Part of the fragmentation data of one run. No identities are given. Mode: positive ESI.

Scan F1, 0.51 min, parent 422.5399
100.989;15.9
119.005;17.1
131.004;49.4
149.012;71.2
167.999;13.5
168.934;17.7
182.971;13.5
218.992;14.1
221.759;15.9
229.203;17.1
267.940;24.7
353.177;14.1
373.224;16.5
376.725;20.6
377.020;100.0
377.224;16.5
380.191;14.7
391.979;16.5

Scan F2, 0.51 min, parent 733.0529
130.999;24.3
149.013;23.5
151.011;5.5
167.023;6.9
224.057;5.4
349.959;5.2
377.015;33.9
377.750;6.0
379.282;5.7
385.942;5.9
423.029;6.0
455.985;5.2
540.008;9.2
582.031;8.4
602.026;16.1
622.030;100.0
623.034;17.6
644.008;28.9

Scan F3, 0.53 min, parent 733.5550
115.034;7.7
131.003;7.2
133.995;7.0
139.824;6.5
149.012;32.1
167.022;16.4
377.017;37.4
386.025;13.4
387.047;6.5
423.050;10.5
540.001;5.9
542.009;8.0
558.030;6.1
602.035;6.3
602.815;7.0
622.029;100.0
623.030;9.8
644.010;33.5

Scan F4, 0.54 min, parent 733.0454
131.002;48.7
149.014;39.2
376.000;11.9
377.020;75.7
397.021;14.3
422.514;18.2
423.038;16.9
477.997;12.4
558.012;10.6
562.011;11.1
602.028;15.9
622.031;100.0
623.022;11.9
641.010;13.8
641.508;11.1
644.012;64.8
645.020;13.2
697.990;15.6

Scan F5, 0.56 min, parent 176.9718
84.959;22.3
91.054;19.4
106.994;15.1
119.049;52.5
128.949;15.1
131.004;32.4
148.050;23.0
149.010;100.0
167.022;56.1
176.971;12.2

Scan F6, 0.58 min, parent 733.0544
115.034;21.1
131.000;37.6
167.022;16.0
223.045;8.1
227.937;9.5
247.936;14.8
376.741;13.5
377.020;60.3
386.024;20.4
393.968;10.2
397.038;9.3
504.397;9.7
602.031;10.4
622.029;100.0
623.038;9.5
641.016;10.9
644.010;56.8
645.037;12.5

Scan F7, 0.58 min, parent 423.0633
130.999;25.4
132.002;27.9
149.013;55.8
167.026;100.0
181.017;26.2
242.914;31.2
246.987;24.6
267.937;22.9
274.938;24.6
276.080;22.9
301.960;35.3
349.225;22.9
377.025;82.8
382.718;31.2
386.030;55.8
397.019;30.3
398.986;23.8
406.243;22.9

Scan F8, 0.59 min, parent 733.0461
131.003;10.1
149.014;29.5
167.020;18.3
289.943;13.4
376.458;9.7
377.022;29.3
540.009;16.5
558.019;8.0
562.012;12.4
582.030;8.7
602.027;12.8
622.025;100.0
623.034;30.9
624.050;8.9
642.514;7.8
644.015;65.4
645.033;11.8
697.995;11.3

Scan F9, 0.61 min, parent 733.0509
115.038;19.5
131.001;20.7
167.020;10.0
223.047;9.2
305.936;7.1
330.873;6.7
377.017;27.8
386.017;18.8
397.032;10.5
413.982;11.7
424.824;8.6
562.012;9.0
602.022;22.0
622.024;100.0
622.237;8.4
623.025;20.7
641.000;11.1
644.012;50.8

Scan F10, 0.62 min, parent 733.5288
115.033;9.5
119.002;14.7
131.004;14.2
149.012;56.4
166.995;9.2
167.025;13.7
315.719;5.7
377.016;11.4
386.018;10.7
397.035;11.4
539.999;10.4
621.948;11.2
622.031;100.0
623.024;26.5
643.956;7.8
644.010;47.6
645.016;13.0
678.000;7.1

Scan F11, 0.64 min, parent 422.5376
100.994;44.3
149.014;52.3
153.004;38.6
167.022;100.0
223.934;35.2
248.909;35.2
288.891;45.5
290.921;34.1
308.712;36.4
346.993;36.4
376.722;40.9
377.017;70.5
377.956;37.5
380.853;44.3
382.113;53.4
384.896;33.0
386.023;58.0
415.978;33.0

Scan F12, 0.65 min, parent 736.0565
115.038;7.9
130.996;8.5
149.011;23.0
223.048;9.2
227.992;6.6
254.926;7.4
332.920;7.9
368.863;6.8
376.769;6.6
377.018;50.4
386.022;16.6
540.008;12.3
602.026;10.6
622.028;100.0
623.026;34.0
640.990;6.6
644.006;69.6
645.015;8.1

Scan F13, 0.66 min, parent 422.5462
131.000;63.5
167.018;21.9
208.963;20.4
212.917;23.4
227.925;31.4
241.039;24.1
247.938;38.7
285.939;20.4
287.947;51.8
330.915;23.4
337.047;27.7
351.188;21.9
371.972;19.7
376.976;24.8
377.022;100.0
377.079;19.0
385.991;19.0
386.025;47.4

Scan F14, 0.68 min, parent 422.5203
119.000;22.9
149.011;70.2
167.021;42.7
217.196;22.1
245.927;22.1
247.931;20.6
271.940;19.8
287.946;36.6
289.955;23.7
290.926;26.0
299.922;21.4
330.974;28.2
331.951;29.8
332.946;19.8
370.870;27.5
376.708;26.7
376.976;25.2
377.020;100.0

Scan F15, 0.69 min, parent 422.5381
86.965;25.0
120.984;19.4
131.007;23.6
149.012;100.0
156.977;24.3
185.042;18.8
217.093;28.5
223.064;34.0
247.936;18.1
321.973;34.7
332.942;22.2
350.378;26.4
360.007;22.9
365.330;30.6
376.750;34.7
377.014;62.5
386.022;43.8
411.972;22.2

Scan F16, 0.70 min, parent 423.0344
100.998;18.3
120.980;25.8
131.003;52.1
136.954;17.7
149.008;37.6
167.018;34.9
206.983;19.9
212.917;16.1
229.918;32.3
245.936;19.9
268.930;23.1
303.113;20.4
332.029;18.3
376.747;16.7
377.012;100.0
383.883;23.7
386.018;18.8
386.097;16.7

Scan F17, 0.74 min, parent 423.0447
131.002;42.1
149.011;65.9
167.022;43.5
178.042;15.0
179.014;12.2
186.998;13.5
187.033;13.1
223.064;15.0
245.905;13.5
247.931;20.1
269.934;15.0
287.944;24.3
295.005;13.5
318.001;12.2
330.982;12.2
336.964;12.6
376.717;15.4
377.021;100.0

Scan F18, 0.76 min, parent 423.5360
131.002;76.5
132.009;20.0
149.013;100.0
167.022;17.5
222.966;25.0
255.226;13.5
258.990;16.0
269.922;15.0
270.932;16.0
299.994;19.0
317.240;15.5
327.993;17.0
329.960;17.0
331.007;15.0
377.015;67.0
386.026;20.5
391.986;16.5
396.993;15.5

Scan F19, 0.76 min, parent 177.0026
84.962;7.6
90.948;8.5
91.051;5.2
119.046;12.2
131.003;22.5
149.011;100.0
167.021;36.5

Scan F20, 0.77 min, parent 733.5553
115.037;14.2
131.000;23.7
149.011;47.3
376.753;16.1
377.017;24.5
386.014;12.8
476.007;9.9
477.986;11.7
520.002;8.4
539.990;10.1
562.007;8.4
602.027;19.1
622.030;100.0
623.032;10.1
641.026;13.6
643.933;8.4
644.009;55.4
645.012;20.8

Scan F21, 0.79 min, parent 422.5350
131.002;95.0
134.990;19.4
149.014;55.0
167.021;59.4
206.990;20.0
223.054;17.5
279.936;21.3
290.927;29.4
330.978;23.1
333.379;20.6
338.023;35.6
355.190;18.8
373.965;18.1
374.959;20.0
377.015;100.0
381.030;28.1
385.445;23.1
392.982;23.1

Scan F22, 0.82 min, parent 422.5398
83.082;22.3
131.002;37.2
149.013;100.0
167.022;63.6
183.956;28.9
212.910;24.8
249.929;33.1
274.929;36.4
307.913;28.1
308.994;23.1
321.873;28.9
334.369;22.3
334.964;24.8
339.184;24.8
355.417;32.2
377.020;70.3
377.932;29.8
379.015;30.6

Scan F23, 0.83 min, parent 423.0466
119.000;20.7
131.001;87.2
149.013;65.7
155.004;20.0
185.948;24.3
194.972;18.6
226.934;20.0
247.932;23.6
274.931;32.2
287.944;22.1
289.975;23.6
308.717;24.3
315.007;22.9
327.999;22.1
332.957;18.6
377.020;100.0
385.944;24.3
397.013;26.4

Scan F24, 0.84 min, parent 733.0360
131.003;30.5
149.014;39.5
153.007;6.4
309.950;11.2
314.736;6.6
315.950;6.6
366.118;9.2
376.759;16.4
377.016;26.5
386.020;13.2
397.018;11.4
455.867;6.6
540.017;11.4
602.029;8.3
622.029;100.0
623.031;14.0
644.008;36.6
653.014;7.5

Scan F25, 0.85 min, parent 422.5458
112.989;12.7
131.001;38.9
149.011;19.5
167.024;45.2
170.969;14.5
194.959;11.8
210.919;18.1
222.967;14.5
223.049;12.7
227.923;13.6
246.924;12.7
247.935;16.7
303.103;14.0
328.904;12.7
377.016;100.0
378.763;19.5
394.226;11.8
397.032;16.7

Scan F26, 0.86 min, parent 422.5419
131.000;75.4
149.012;60.7
167.021;31.3
183.956;25.8
186.963;18.4
250.937;20.9
271.256;23.9
281.897;20.3
289.947;24.5
309.857;18.4
328.012;27.6
331.222;18.4
355.969;19.6
371.963;19.6
376.753;21.5
377.017;100.0
377.200;26.4
386.022;19.6

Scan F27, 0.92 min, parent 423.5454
100.989;39.7
131.002;45.7
149.010;100.0
167.024;27.8
240.976;19.9
243.946;17.2
245.936;19.9
247.932;21.2
328.221;24.5
342.967;21.2
359.181;19.9
376.439;20.5
377.437;18.5
379.336;19.9
387.033;24.5
392.990;16.6
397.469;19.2
413.977;22.5

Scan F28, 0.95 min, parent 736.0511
115.037;9.2
131.002;28.1
149.013;33.7
167.025;13.2
206.971;11.6
223.047;9.0
308.985;9.0
318.732;13.0
339.760;9.4
377.018;63.0
386.025;17.0
403.078;10.1
540.007;14.9
602.031;30.2
622.029;100.0
623.040;34.4
641.026;9.9
644.013;78.5

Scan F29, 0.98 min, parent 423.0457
78.948;18.6
86.976;20.4
100.990;26.3
127.154;22.8
131.003;29.3
138.973;16.2
149.011;97.0
151.009;21.0
167.019;31.1
192.881;18.0
232.039;18.6
265.881;19.2
267.942;16.8
289.940;27.5
317.717;19.8
376.023;21.0
377.016;100.0
386.014;18.0

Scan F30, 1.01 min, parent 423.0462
131.001;42.8
149.012;100.0
164.936;35.7
167.023;65.5
177.002;35.7
222.884;33.3
233.911;35.7
247.936;56.0
248.914;40.5
254.926;33.3
287.947;64.3
297.705;35.7
299.086;50.0
311.950;32.2
331.213;39.3
339.224;35.7
377.024;50.0
377.207;35.7

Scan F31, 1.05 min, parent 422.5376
130.999;100.0
149.010;57.7
167.018;20.3
213.930;21.9
223.050;26.0
227.931;21.1
239.950;22.8
243.942;31.7
269.940;35.8
278.957;20.3
289.946;27.6
347.975;42.3
349.959;23.6
363.879;26.0
368.868;20.3
377.018;71.5
386.021;26.0
393.970;22.8

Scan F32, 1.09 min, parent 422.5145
128.005;15.0
131.004;36.3
132.002;25.0
142.963;22.5
149.012;100.0
167.021;98.1
234.980;25.0
268.923;22.5
271.100;20.6
285.961;17.5
313.926;17.5
328.860;16.2
351.965;16.9
373.963;21.3
377.015;39.4
393.960;20.6
396.978;15.6
397.027;15.6

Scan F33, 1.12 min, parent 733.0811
115.032;7.1
131.004;26.8
132.999;5.0
149.010;5.7
167.021;15.3
375.931;8.2
377.019;44.1
379.015;12.4
381.742;5.5
540.012;9.9
562.014;7.8
602.024;12.6
622.028;100.0
623.039;9.5
630.835;5.8
640.999;10.2
644.013;36.2
650.513;8.4

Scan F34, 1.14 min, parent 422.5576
99.978;19.8
116.983;21.6
131.004;28.4
149.012;70.7
167.024;100.0
214.931;20.7
227.987;32.8
232.932;23.3
241.948;23.3
244.918;26.7
247.937;25.9
263.002;30.2
305.974;21.6
321.136;25.0
376.440;22.4
377.010;78.5
386.025;29.3
413.985;25.9

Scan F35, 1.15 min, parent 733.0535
113.102;5.3
131.003;11.4
149.011;6.1
167.025;15.4
289.947;5.3
375.853;5.9
376.746;7.4
376.784;5.0
376.980;5.2
377.018;45.3
489.335;4.7
602.026;11.5
609.854;6.2
622.031;100.0
642.516;4.9
644.011;47.6
644.133;4.6
645.028;4.7

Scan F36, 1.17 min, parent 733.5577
115.035;11.2
125.990;6.0
131.001;15.2
167.034;8.2
172.005;6.1
243.940;7.6
376.712;5.8
377.026;26.0
386.020;15.4
540.002;11.3
582.027;7.6
602.025;16.2
622.028;100.0
623.013;8.3
640.989;5.2
644.010;16.0
677.980;5.8
713.941;5.7

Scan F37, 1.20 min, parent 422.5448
131.002;47.6
149.013;70.6
167.024;67.6
185.945;14.2
199.170;16.2
227.930;15.2
244.980;16.7
247.890;14.2
247.933;19.6
248.918;15.7
268.937;27.4
288.930;22.1
296.939;15.2
353.924;14.7
371.984;18.6
377.018;100.0
397.962;19.1
413.963;13.7

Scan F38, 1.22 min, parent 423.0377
131.002;56.2
136.022;17.3
149.013;59.1
150.016;13.9
167.021;28.9
224.931;17.3
243.943;36.5
245.944;29.3
246.912;15.9
285.948;17.3
287.941;14.9
311.937;15.4
317.980;17.8
331.948;15.4
377.017;100.0
381.906;17.3
386.019;19.2
397.004;15.9

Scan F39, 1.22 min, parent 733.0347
131.002;37.8
149.013;13.1
151.042;7.5
190.039;8.3
333.954;7.0
376.714;14.7
377.022;65.2
378.756;7.0
392.652;7.1
528.351;13.7
539.997;11.4
561.998;7.3
602.020;24.9
622.031;100.0
623.017;20.8
641.030;20.7
644.014;35.7
657.982;7.5

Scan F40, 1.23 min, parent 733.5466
130.999;5.4
149.013;27.0
167.021;18.4
376.411;6.5
376.738;5.9
377.018;61.5
377.270;5.7
394.950;5.4
453.974;7.0
472.934;5.7
521.987;5.9
540.001;6.3
582.018;8.2
602.018;6.5
622.029;100.0
644.015;31.1
645.009;8.7
677.991;5.4

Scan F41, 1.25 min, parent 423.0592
131.006;31.3
134.997;22.4
149.011;100.0
167.021;56.4
185.031;20.4
203.955;22.4
208.929;21.1
229.920;23.8
268.919;32.6
317.993;26.5
327.971;20.4
336.959;22.4
376.329;23.8
376.745;40.1
377.017;53.1
386.020;25.2
393.973;33.3
405.465;21.1

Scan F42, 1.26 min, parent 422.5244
131.002;19.5
149.010;79.9
167.026;69.5
228.971;18.2
229.915;22.7
246.918;29.2
248.981;21.4
269.931;17.5
289.939;19.5
295.909;19.5
330.212;24.7
333.089;20.8
371.360;24.0
372.958;21.4
374.986;23.4
376.738;18.2
376.981;20.1
377.015;100.0

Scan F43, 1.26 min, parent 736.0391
131.002;17.1
149.013;31.3
244.927;10.5
247.934;9.1
282.888;10.3
377.015;28.2
386.029;10.0
397.044;10.0
502.946;11.7
539.998;9.4
602.023;36.2
622.029;100.0
623.033;30.2
641.004;16.0
644.008;41.0
644.996;12.8
645.037;9.7
697.998;10.8

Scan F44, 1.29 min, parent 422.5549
100.993;39.2
112.991;26.7
118.999;22.5
149.011;97.5
167.023;100.0
198.900;28.3
232.921;30.0
245.928;30.0
262.936;20.0
274.943;29.2
295.196;26.7
309.953;38.3
376.744;21.7
377.013;32.5
378.012;24.2
379.031;32.5
391.977;25.0
393.230;20.8

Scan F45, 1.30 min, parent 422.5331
98.973;21.2
131.003;24.2
149.013;87.1
151.008;19.7
167.024;100.0
173.065;31.1
210.927;34.8
212.906;23.5
229.935;25.0
292.943;19.7
331.954;28.8
350.967;28.8
356.097;18.9
368.389;19.7
376.745;35.6
377.018;100.0
385.410;21.2
393.955;18.2

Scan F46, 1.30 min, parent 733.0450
115.037;6.5
149.015;14.4
167.019;6.5
246.924;10.1
274.935;6.9
329.946;9.9
376.715;8.8
377.016;38.6
377.442;7.1
386.023;12.1
431.859;7.5
525.026;7.3
602.021;9.1
622.025;100.0
623.052;8.6
640.979;9.5
644.013;55.4
645.018;8.6

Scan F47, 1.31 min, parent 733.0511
130.999;20.4
149.015;28.6
167.027;12.1
242.858;6.7
339.009;6.9
349.016;9.5
376.653;8.1
377.014;43.8
416.885;6.7
500.001;9.5
602.023;12.1
621.941;7.7
622.023;100.0
623.032;16.7
641.012;15.1
644.018;43.3
645.007;9.5
686.602;7.1

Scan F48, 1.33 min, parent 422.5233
119.002;59.6
125.000;27.0
131.000;43.8
148.947;36.0
149.015;100.0
167.024;48.3
171.012;31.5
212.916;29.2
225.930;29.2
242.924;31.5
246.920;37.1
249.876;39.3
264.916;30.3
332.935;29.2
351.949;36.0
377.012;50.6
393.969;52.8
413.979;32.6

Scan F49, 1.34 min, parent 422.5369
100.990;20.3
125.992;21.5
131.001;53.2
149.013;50.0
151.009;22.8
167.020;48.7
245.932;20.9
254.922;25.3
273.107;23.4
290.924;32.9
317.968;23.4
331.959;27.2
349.231;24.7
349.968;20.3
376.203;20.9
377.016;100.0
397.962;24.0
400.034;22.2

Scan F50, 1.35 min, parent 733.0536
131.002;6.8
149.013;12.2
167.030;7.7
229.039;9.8
364.131;8.1
377.017;37.2
386.027;7.9
423.047;8.8
451.057;7.9
475.993;10.2
523.792;6.8
558.011;7.9
602.027;17.5
622.028;100.0
623.031;16.0
641.016;11.1
644.010;81.6
645.014;13.7

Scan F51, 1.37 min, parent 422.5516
103.977;12.3
116.983;12.3
117.086;12.3
131.001;44.7
149.012;100.0
166.992;12.7
167.021;74.6
210.887;14.9
247.931;26.3
265.983;14.0
289.962;14.0
317.996;13.2
359.231;14.9
360.851;12.3
375.164;14.5
377.016;75.4
386.027;18.9
415.963;13.2

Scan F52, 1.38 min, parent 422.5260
131.003;40.8
133.001;26.1
149.009;34.6
161.948;20.8
163.943;21.5
182.971;20.8
212.920;35.4
232.926;23.8
269.996;24.6
331.921;21.5
331.956;33.1
333.962;23.1
350.955;23.1
374.846;22.3
377.020;100.0
378.022;50.0
391.477;26.1
413.977;21.5

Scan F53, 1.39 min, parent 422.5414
130.964;35.2
131.000;51.6
145.016;23.4
149.011;38.3
167.023;66.4
182.969;21.9
185.038;19.5
223.931;20.3
243.956;23.4
246.994;25.0
248.976;18.8
331.214;20.3
332.929;28.1
376.707;19.5
377.018;100.0
378.013;41.4
386.034;37.5
399.920;20.3

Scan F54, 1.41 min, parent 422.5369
118.997;26.0
131.004;100.0
149.010;71.1
167.022;76.0
187.022;27.9
247.933;25.0
316.922;26.9
328.999;27.9
329.957;26.9
338.004;32.7
347.236;27.9
376.771;28.9
377.019;89.4
384.342;26.0
386.020;37.5
396.966;33.6
398.240;28.9
420.927;26.0

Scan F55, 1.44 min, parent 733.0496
115.035;10.9
131.000;23.0
149.013;19.5
167.024;20.0
365.913;10.6
377.025;48.1
386.030;11.9
393.961;11.6
397.028;14.8
413.980;11.1
540.005;12.3
602.018;10.6
622.030;100.0
641.010;12.6
644.008;78.3
645.042;19.3
696.939;13.1
722.821;11.4

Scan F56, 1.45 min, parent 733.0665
115.036;21.8
131.002;47.8
149.011;39.8
167.022;23.7
358.019;13.5
375.866;12.0
376.752;17.3
377.015;68.8
386.019;22.2
393.980;20.3
502.012;16.9
562.009;13.2
602.018;43.6
622.032;96.2
622.119;13.2
623.037;31.6
644.009;100.0
645.016;33.4

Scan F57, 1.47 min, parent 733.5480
130.999;17.5
149.009;9.8
170.968;6.8
287.946;9.6
373.971;8.1
376.733;12.0
377.013;14.3
381.785;9.2
386.023;13.7
433.075;7.7
540.005;10.9
540.438;8.5
582.012;10.3
602.017;21.2
622.026;100.0
623.032;20.3
644.011;67.1
677.973;10.0

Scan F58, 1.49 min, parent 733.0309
131.002;33.6
149.012;35.6
167.021;13.1
186.966;8.4
247.933;13.1
375.861;12.4
377.020;30.8
423.052;8.8
458.305;8.1
477.993;10.3
540.031;7.2
602.018;18.9
622.034;100.0
623.033;13.4
624.034;9.8
640.989;11.7
644.022;47.3
645.019;8.1

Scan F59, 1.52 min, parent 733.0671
131.001;21.8
149.010;13.5
167.023;16.2
248.973;7.9
287.716;7.1
376.381;7.3
377.021;64.5
382.805;7.1
397.021;10.4
423.044;13.1
457.986;10.0
540.003;12.9
622.029;73.3
622.997;13.3
624.032;8.9
644.009;100.0
645.023;20.3
677.940;7.7

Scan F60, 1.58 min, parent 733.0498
130.999;24.1
149.006;17.3
167.023;25.2
269.911;7.5
376.675;8.0
376.745;11.1
377.018;42.7
386.016;15.9
388.038;10.6
415.965;7.5
475.996;14.4
542.009;7.5
602.025;14.8
621.972;8.4
622.031;100.0
623.030;30.5
644.014;43.4
697.986;9.1

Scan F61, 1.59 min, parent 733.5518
115.024;10.4
131.001;15.4
132.007;7.1
149.013;23.4
167.019;10.4
308.008;7.1
376.657;9.3
376.749;9.1
377.025;37.9
378.017;7.3
382.420;6.7
386.024;13.2
520.001;6.5
540.010;20.6
602.029;8.7
622.027;100.0
623.044;14.1
644.010;46.3

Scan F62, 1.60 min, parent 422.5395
131.000;62.2
138.984;36.9
153.044;25.2
167.007;21.4
244.931;25.2
251.914;24.3
262.882;29.1
300.955;29.1
324.218;23.3
351.951;31.1
368.152;23.3
371.358;24.3
373.066;23.3
373.896;33.0
376.946;33.0
377.013;100.0
393.970;51.5
397.030;21.4

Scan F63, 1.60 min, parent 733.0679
131.002;13.3
149.012;44.0
167.025;16.0
327.825;6.9
351.961;14.0
377.020;44.8
378.948;6.2
415.976;12.1
423.038;7.1
477.988;7.9
540.009;14.6
601.321;7.1
602.024;16.5
622.033;100.0
623.033;9.6
641.003;8.3
644.012;68.3
645.040;7.3

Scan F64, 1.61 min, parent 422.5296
130.999;51.0
149.011;94.9
167.024;68.4
193.966;25.5
227.923;27.5
267.944;24.5
289.939;76.5
299.004;43.9
311.949;30.6
322.096;27.5
337.008;35.7
352.952;29.6
376.729;38.8
377.018;100.0
379.020;34.7
382.280;34.7
386.016;27.5
388.026;34.7

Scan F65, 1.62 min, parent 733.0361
131.003;17.6
149.014;10.8
167.021;12.8
223.055;5.8
290.925;5.8
346.893;8.1
376.144;6.1
376.763;6.5
377.017;38.3
386.016;17.2
413.976;7.1
533.871;6.5
602.027;6.6
622.028;100.0
623.045;9.0
641.012;8.6
644.017;47.6
645.002;9.3

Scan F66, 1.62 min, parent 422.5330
112.994;34.5
130.999;61.9
149.012;83.3
161.108;46.4
167.026;36.9
204.963;32.2
205.934;40.5
229.950;28.6
236.965;33.3
246.927;42.8
249.911;33.3
290.928;50.0
327.955;32.2
334.965;28.6
347.894;36.9
350.891;34.5
364.180;31.0
377.020;100.0

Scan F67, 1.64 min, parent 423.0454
131.003;25.1
149.010;66.6
149.996;11.4
167.023;27.4
182.969;10.7
185.954;11.4
225.941;10.0
246.925;18.7
272.007;11.4
272.937;9.4
290.918;14.1
292.759;11.4
295.860;10.7
331.961;13.7
374.019;9.7
377.015;100.0
378.008;11.7
397.038;17.7

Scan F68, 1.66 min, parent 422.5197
98.975;30.0
100.987;16.3
131.001;18.9
149.013;100.0
167.023;65.3
169.024;25.8
203.132;17.9
236.903;16.8
245.933;13.2
310.187;18.4
316.938;13.7
323.238;15.8
361.786;15.3
369.964;14.7
376.733;14.2
377.017;51.1
377.185;17.9
412.978;14.7

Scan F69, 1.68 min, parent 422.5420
86.972;18.0
98.975;20.0
115.034;18.0
131.001;76.7
141.067;19.3
149.008;49.3
154.944;18.0
167.021;41.3
248.919;25.3
333.949;19.3
338.012;20.0
351.954;25.3
353.949;19.3
354.954;21.3
375.016;20.0
377.017;100.0
377.209;23.3
386.031;46.7

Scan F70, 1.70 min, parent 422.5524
86.974;27.9
131.003;100.0
149.011;96.1
167.023;69.2
191.023;30.8
215.920;29.8
229.928;26.9
235.065;25.0
244.931;27.9
247.934;30.8
267.946;31.7
307.850;34.6
312.852;26.0
337.846;32.7
368.997;30.8
377.011;62.5
393.933;31.7
395.953;28.9

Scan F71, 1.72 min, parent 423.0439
149.012;100.0
167.021;26.1
244.924;13.1
245.931;10.0
257.844;10.8
285.953;19.6
309.907;10.0
309.944;18.1
317.009;10.0
331.949;12.3
335.158;14.2
359.233;13.5
364.420;14.6
376.742;12.3
377.020;57.3
383.812;13.1
393.963;11.2
398.868;11.9

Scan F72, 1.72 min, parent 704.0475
212.916;9.6
267.270;11.8
338.951;6.4
343.987;10.5
361.867;6.1
376.272;6.1
391.819;13.1
404.717;6.4
414.964;6.7
415.036;7.6
446.417;7.3
464.764;6.7
522.879;9.2
583.014;6.1
612.193;6.7
643.803;8.3
644.007;100.0
685.976;6.4

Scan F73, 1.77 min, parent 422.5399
112.935;41.3
130.999;92.5
148.997;38.7
149.017;100.0
167.024;83.7
231.882;52.5
249.944;32.5
262.913;37.5
280.943;47.5
288.706;50.0
289.934;55.0
314.969;37.5
315.114;37.5
369.973;35.0
377.023;98.7
378.416;41.3
386.020;63.8
418.944;33.7

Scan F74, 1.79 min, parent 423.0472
119.005;30.3
131.000;67.4
149.013;34.1
150.019;28.0
167.022;100.0
168.976;23.5
192.044;23.5
204.975;37.9
208.964;27.3
246.933;22.7
288.782;23.5
331.961;23.5
344.072;24.2
377.016;85.6
386.028;32.6
390.918;22.0
397.959;23.5
413.980;26.5

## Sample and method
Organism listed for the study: Homo sapiens
Acquired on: maXis
Study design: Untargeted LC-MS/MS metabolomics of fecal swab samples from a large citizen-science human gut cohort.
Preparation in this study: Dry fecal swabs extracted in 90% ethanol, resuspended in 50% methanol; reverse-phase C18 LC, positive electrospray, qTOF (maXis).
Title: AmericanGut3K dataset
Keywords: Fecal
MassIVE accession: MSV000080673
